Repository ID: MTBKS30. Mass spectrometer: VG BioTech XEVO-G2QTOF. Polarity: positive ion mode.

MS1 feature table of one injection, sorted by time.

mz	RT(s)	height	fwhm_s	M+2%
393.985	91	4.1e2	2	-
123.055	91	3.0e2	6	-
147.028	92	4.4e2	1	-
182.080	92	3.3e2	2	-
201.956	92	3.0e2	1	-
160.108	92	2.9e2	2	-
188.090	92	3.4e2	1	-
160.105	93	3.0e2	1	-
263.959	94	4.1e2	1	-
182.080	94	3.8e2	3	-
188.093	94	4.9e2	1	-
182.083	94	3.0e2	3	-
202.951	94	5.8e2	4	-
160.108	96	3.8e2	3	-
188.094	96	3.0e2	4	-
202.956	97	4.2e2	1	-
128.955	97	2.9e2	1	-
130.049	97	6.8e2	2	-
202.952	97	6.6e2	1	-
308.091	100	7.1e2	4	-
129.020	100	3.7e2	1	-
128.950	100	5.3e2	6	-
130.051	101	5.2e2	1	-
139.004	101	3.5e2	1	-
148.060	101	3.2e2	1	-
128.948	102	3.4e2	1	-
202.953	103	5.2e2	2	-
130.050	104	5.5e2	3	-
332.133	105	4.8e2	1	-
113.963	105	3.1e2	2	-
261.943	105	3.5e2	1	-
230.983	105	4.4e2	2	-
183.081	106	3.3e2	2	-
176.095	107	3.3e2	1	-
202.951	107	5.9e2	3	-
166.073	108	2.9e2	2	-
182.083	108	6.5e2	1	-
182.079	109	7.0e2	1	-
307.590	109	3.0e2	1	-
308.088	109	6.8e2	1	-
202.953	109	5.4e2	2	-
176.091	109	3.1e2	3	-
186.959	109	3.0e2	1	-
130.050	109	3.6e2	3	-
186.954	109	3.6e2	2	-
133.108	110	3.4e2	0	-
141.958	111	6.6e2	3	-
202.950	111	5.5e2	3	-
176.038	111	4.0e2	2	-
269.106	112	6.3e2	3	-
308.089	112	4.6e2	2	-
186.072	112	4.4e2	1	-
182.985	112	3.1e2	3	-
182.987	113	3.1e2	1	-
202.952	114	5.9e2	4	-
141.958	114	5.5e2	3	-
169.978	114	3.9e2	1	-
128.947	114	3.4e2	1	-
308.092	114	4.1e2	1	-
182.986	114	3.4e2	3	-
136.065	114	2.9e2	1	-
268.098	115	5.8e2	1	-
110.021	115	3.2e2	0	-
153.057	115	3.2e2	0	-
186.955	115	3.4e2	1	-
284.098	116	2.9e2	1	-
355.108	116	4.2e2	1	-
98.984	116	3.0e2	1	-
307.084	116	3.5e2	3	-
411.067	116	3.2e2	1	-
355.102	117	8.0e2	2	-
166.086	117	3.4e2	1	-
166.091	117	3.3e2	1	-
202.951	118	5.3e2	3	-
193.070	118	3.8e2	1	-
164.041	118	2.9e2	2	-
138.056	118	3.0e2	3	-
128.951	118	6.3e2	5	-
193.072	118	4.3e2	2	-
169.979	118	3.4e2	1	-
411.064	118	3.4e2	1	-
353.088	118	3.9e2	2	-
355.093	118	4.9e2	1	-
308.090	118	3.5e2	1	-
193.071	119	4.9e2	1	-
186.953	119	3.3e2	1	-
130.967	119	6.5e2	2	-
411.070	120	5.3e2	4	-
164.042	120	5.3e2	3	-
180.089	120	4.8e2	2	-
426.024	120	3.4e2	2	-
141.958	120	5.6e2	4	-
353.085	120	3.8e2	1	-
169.978	120	3.2e2	1	-
305.067	121	3.9e2	1	-
411.078	121	3.5e2	1	-
193.071	121	6.6e2	5	-
169.976	121	3.2e2	2	-
313.091	121	3.6e2	1	-
353.086	121	3.1e2	1	-
120.083	122	2.9e2	0	-
411.064	122	3.3e2	1	-
128.951	122	5.3e2	6	-
168.101	122	4.9e2	3	-
120.081	123	3.2e2	5	-
411.077	123	2.9e2	1	-
320.019	123	4.6e2	2	-
308.094	123	3.0e2	2	-
538.132	123	4.7e2	1	-
186.958	124	3.4e2	1	-
181.049	124	2.9e2	2	-
166.086	124	5.7e2	5	-
320.024	124	3.7e2	1	-
355.109	124	3.9e2	1	-
355.101	124	4.2e2	3	-
166.073	124	4.0e2	1	-
186.954	125	3.1e2	3	-
180.088	125	3.7e2	3	-
111.021	125	3.2e2	2	-
303.080	125	3.0e2	1	-
169.976	125	4.0e2	2	-
141.955	125	3.4e2	2	-
180.084	125	3.6e2	2	-
342.143	125	4.0e2	3	-
182.987	127	3.3e2	2	-
202.950	127	6.2e2	8	-
169.979	127	2.9e2	3	-
169.976	128	3.3e2	1	-
88.112	128	4.2e2	1	-
111.020	129	3.3e2	2	-
182.983	129	3.1e2	2	-
144.102	129	3.0e2	1	-
171.992	129	3.1e2	2	-
169.977	130	4.2e2	5	-
186.957	130	4.4e2	3	-
163.040	130	3.1e2	1	-
271.069	131	4.3e2	1	-
139.039	131	3.7e2	2	-
106.065	131	3.5e2	1	-
186.953	131	3.2e2	1	-
193.072	131	4.1e2	1	-
128.950	132	6.3e2	11	-
106.064	132	3.6e2	1	-
193.070	132	3.8e2	2	-
111.022	132	2.9e2	1	-
368.100	132	4.0e2	1	-
355.099	132	3.9e2	1	-
206.049	132	3.2e2	1	-
186.956	133	4.2e2	5	-
247.130	133	3.7e2	2	-
182.984	133	3.4e2	1	-
186.959	134	3.3e2	1	-
163.037	134	3.2e2	1	-
110.021	134	3.2e2	2	-
141.958	134	5.3e2	3	-
111.020	134	3.4e2	1	-
251.140	135	3.7e2	1	-
141.955	135	5.3e2	2	-
103.055	136	5.3e2	2	-
169.981	136	3.5e2	1	-
202.953	137	4.6e2	1	-
128.950	137	5.0e2	5	-
163.039	137	4.5e2	4	-
542.225	138	7.1e2	1	-
171.992	138	2.9e2	3	-
542.213	138	3.9e2	1	-
202.951	139	4.4e2	3	-
110.019	139	4.1e2	1	-
158.081	139	3.5e2	1	-
141.956	139	3.5e2	0	-
415.101	140	3.5e2	2	-
171.996	140	3.5e2	1	-
165.054	140	3.8e2	3	-
182.985	140	4.0e2	2	-
186.956	141	4.4e2	5	-
169.976	142	4.6e2	1	-
110.020	143	3.4e2	3	-
158.080	144	6.1e2	3	-
130.966	144	7.1e2	10	-
169.977	144	4.8e2	1	-
517.144	144	3.6e2	1	-
202.950	145	4.7e2	6	-
186.954	145	3.4e2	2	-
110.020	145	3.7e2	3	-
111.020	146	4.1e2	3	-
128.951	146	5.9e2	5	-
481.202	146	6.2e2	1	-
141.958	146	4.6e2	2	-
202.945	147	3.8e2	1	-
186.956	147	3.7e2	2	-
158.081	147	6.6e2	3	-
273.061	147	4.0e2	1	-
182.986	147	4.0e2	2	-
689.169	147	3.0e2	1	-
518.138	147	6.7e2	2	-
762.113	147	3.1e2	2	-
169.975	148	4.3e2	1	-
726.220	148	3.0e2	1	-
179.037	148	2.9e2	1	-
518.149	148	4.6e2	1	-
705.168	148	4.2e2	1	-
273.057	148	4.0e2	2	-
516.114	148	3.9e2	2	-
337.092	148	6.1e2	3	-
518.130	148	8.0e2	1	-
273.063	148	5.0e2	1	-
327.106	148	4.1e2	2	-
692.190	149	6.1e2	2	-
353.083	149	3.6e2	1	-
110.019	149	3.4e2	0	-
186.960	149	3.2e2	1	-
518.139	149	7.1e2	1	-
705.170	149	6.4e2	1	-
747.155	149	4.2e2	2	-
709.208	149	6.7e2	2	-
341.063	149	4.8e2	2	-
113.963	149	3.3e2	1	-
518.142	150	6.2e2	0	-
481.211	150	3.4e2	1	-
707.175	150	3.3e2	2	-
169.977	150	2.9e2	3	-
705.164	150	5.8e2	1	-
397.195	150	4.4e2	1	-
709.191	150	7.7e2	1	-
397.201	151	4.2e2	1	-
355.100	151	5.5e2	1	-
171.993	152	3.7e2	3	-
705.156	152	3.0e2	1	-
128.951	153	6.4e2	3	-
111.022	153	3.2e2	1	-
517.141	154	3.2e2	1	-
169.977	155	4.6e2	4	-
110.019	155	4.4e2	1	-
186.956	155	4.7e2	1	-
141.958	155	3.7e2	2	-
171.992	155	3.3e2	5	-
202.951	156	5.0e2	9	-
182.985	156	3.0e2	4	-
169.975	158	3.0e2	3	-
394.063	158	6.3e2	1	-
409.021	158	4.1e2	1	-
130.964	158	4.0e2	1	-
129.054	158	3.3e2	2	-
171.994	159	3.1e2	1	-
761.091	159	3.2e2	1	-
763.102	159	7.0e2	1	-
182.055	159	3.2e2	1	-
1116.177	159	3.6e2	1	-
760.099	159	4.8e2	1	-
157.047	159	4.6e2	1	-
183.061	159	3.1e2	1	-
357.111	160	5.8e2	1	-
761.106	160	4.4e2	2	-
298.092	160	4.1e2	1	-
762.127	160	3.4e2	1	-
111.043	160	3.0e2	2	-
728.168	160	3.6e2	1	-
1116.220	160	7.7e2	1	-
157.050	160	5.1e2	1	-
1114.179	160	4.3e2	1	-
1115.212	160	5.0e2	1	-
763.091	160	2.9e2	1	-
763.126	160	4.5e2	1	-
401.163	160	4.4e2	3	-
551.134	160	4.0e2	1	-
551.121	160	5.2e2	3	-
141.959	160	3.3e2	4	-
288.016	161	5.9e2	4	-
399.150	161	3.0e2	1	-
338.094	161	7.6e2	2	-
1471.305	161	4.9e2	2	-
709.198	161	4.3e2	3	-
1114.202	161	4.3e2	2	-
307.081	161	3.9e2	1	-
601.075	161	3.7e2	1	-
186.055	161	3.1e2	3	-
1115.211	161	5.8e2	2	-
354.096	161	4.9e2	1	-
1471.287	161	4.6e2	1	-
1118.240	162	5.6e2	2	-
449.197	162	4.7e2	1	-
141.956	162	3.5e2	1	-
395.060	162	3.1e2	3	-
326.096	162	2.9e2	1	-
135.043	162	6.0e2	4	-
287.117	162	5.0e2	1	-
1471.326	162	4.7e2	1	-
761.106	162	3.3e2	1	-
763.134	162	3.3e2	2	-
516.119	162	3.2e2	2	-
307.084	162	3.0e2	4	-
497.104	162	7.7e2	1	-
398.144	162	4.6e2	2	-
601.081	162	4.1e2	1	-
139.039	162	3.4e2	5	-
1115.189	162	7.1e2	4	-
1116.176	162	5.6e2	1	-
335.068	162	3.3e2	1	-
1116.224	162	5.7e2	2	-
287.121	162	4.8e2	1	-
335.078	163	6.1e2	3	-
357.119	163	3.4e2	1	-
288.025	163	3.1e2	1	-
354.088	163	6.2e2	1	-
1114.186	163	4.5e2	1	-
395.050	163	3.1e2	1	-
265.157	163	5.3e2	1	-
394.068	163	4.0e2	1	-
287.115	163	6.7e2	1	-
449.196	163	4.8e2	1	-
728.670	163	3.2e2	1	-
517.140	163	3.1e2	1	-
551.123	163	5.2e2	3	-
691.181	163	5.6e2	1	-
335.073	163	4.5e2	1	-
728.172	163	3.9e2	0	-
691.190	164	6.4e2	5	20
763.117	164	5.1e2	1	-
498.004	164	3.9e2	1	-
449.202	164	3.9e2	1	-
762.099	164	5.7e2	1	-
1118.201	164	3.4e2	1	-
408.013	164	4.4e2	4	-
515.124	164	3.2e2	1	-
179.032	164	5.8e2	3	-
1116.192	164	3.6e2	1	-
454.022	164	3.4e2	2	-
1117.230	164	4.0e2	1	-
601.077	165	2.9e2	1	-
354.094	165	6.6e2	4	-
288.016	165	5.7e2	3	-
287.115	165	7.7e2	1	-
179.036	165	4.3e2	1	-
288.024	165	3.8e2	1	-
762.102	166	3.2e2	1	-
202.949	166	3.0e2	2	-
141.957	166	3.1e2	1	-
128.950	166	3.2e2	3	-
169.978	167	5.2e2	2	-
110.019	167	3.4e2	1	-
141.957	167	4.4e2	1	-
162.055	168	3.3e2	3	-
146.058	168	3.2e2	2	-
559.189	168	3.4e2	2	-
354.095	168	3.8e2	1	-
186.955	168	3.5e2	3	-
141.958	168	3.5e2	4	-
325.094	168	3.2e2	1	-
110.019	169	4.7e2	3	-
130.968	169	4.8e2	1	-
393.054	170	5.5e2	1	-
179.033	170	6.2e2	2	-
128.950	170	6.4e2	2	-
202.952	170	4.1e2	2	-
137.059	170	3.7e2	2	-
393.057	171	4.2e2	1	-
182.984	171	3.5e2	4	-
179.035	171	4.5e2	1	-
188.068	172	3.6e2	1	-
202.949	172	3.2e2	1	-
775.229	172	4.8e2	2	-
775.204	172	4.2e2	1	-
265.153	173	6.5e2	3	-
320.163	173	4.4e2	1	-
627.156	173	3.9e2	1	-
195.063	173	3.0e2	2	-
186.956	173	3.0e2	3	-
320.149	173	8.0e2	1	-
177.054	174	5.9e2	2	-
195.066	174	4.8e2	2	-
202.951	174	3.8e2	1	-
171.992	174	3.6e2	1	-
265.156	174	5.4e2	1	-
320.151	175	3.8e2	2	-
141.957	175	3.0e2	2	-
611.159	176	5.1e2	2	-
182.984	176	3.5e2	3	-
628.160	177	3.0e2	1	-
355.101	177	4.0e2	1	-
465.104	177	5.5e2	2	-
319.159	177	3.1e2	1	-
186.957	177	4.1e2	1	-
169.977	178	5.1e2	1	-
202.952	178	3.1e2	2	-
110.022	178	3.6e2	1	-
130.963	178	4.7e2	1	-
775.237	179	2.9e2	1	-
180.102	179	3.4e2	2	-
110.019	179	4.1e2	1	-
169.977	179	3.7e2	1	-
141.957	179	3.0e2	1	-
128.951	180	4.7e2	3	-
111.020	180	4.6e2	2	-
169.974	180	3.7e2	1	-
130.966	180	6.7e2	2	-
186.956	180	3.9e2	1	-
171.996	180	3.1e2	1	-
130.158	181	5.7e2	3	-
325.045	182	4.3e2	3	-
130.159	182	5.6e2	1	-
